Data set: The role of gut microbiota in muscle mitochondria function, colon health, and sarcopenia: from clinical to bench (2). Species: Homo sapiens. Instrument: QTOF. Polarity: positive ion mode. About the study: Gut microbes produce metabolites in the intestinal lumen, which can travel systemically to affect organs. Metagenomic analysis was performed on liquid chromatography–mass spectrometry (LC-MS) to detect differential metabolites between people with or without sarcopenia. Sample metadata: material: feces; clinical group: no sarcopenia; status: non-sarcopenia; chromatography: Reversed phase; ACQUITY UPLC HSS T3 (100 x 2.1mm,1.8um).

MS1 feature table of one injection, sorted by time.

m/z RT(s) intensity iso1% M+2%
679.416 652 5.3e2 - -
424.362 652 3.7e2 - -
599.408 653 5.9e2 - -
548.300 656 7.4e2 - -
279.232 657 9.7e2 - -
339.289 657 8.6e2 - -
445.367 657 3.4e2 - -
637.304 659 7.2e2 - -
328.284 659 6.4e2 - -
429.333 659 4.5e2 - -
654.331 659 1.0e3 - -
659.286 659 4.1e2 - -
419.277 660 4.4e2 - -
394.333 660 9.6e2 - -
325.310 661 3.0e2 - -
485.323 661 2.6e2 - -
597.414 662 7.1e2 - -
413.341 662 6.1e2 - -
427.356 662 2.9e2 - -
716.550 662 3.4e2 - -
674.461 662 3.0e2 - -
548.241 663 8.5e2 - -
549.246 663 6.4e2 - -
599.410 663 4.3e2 - -
365.305 664 1.1e3 34 -
567.296 665 1.3e3 37 -
672.524 665 5.2e2 - -
499.339 665 4.7e2 - -
594.282 665 4.5e2 - -
469.329 665 3.0e2 - -
459.346 665 4.3e2 - -
303.269 666 1.2e3 - -
398.326 666 5.0e2 - -
628.498 666 8.3e2 - -
565.280 666 6.4e2 - -
469.336 666 4.7e2 - -
535.301 666 2.8e2 - -
158.964 667 3.6e2 - -
550.256 668 5.6e2 - -
369.298 668 5.4e2 - -
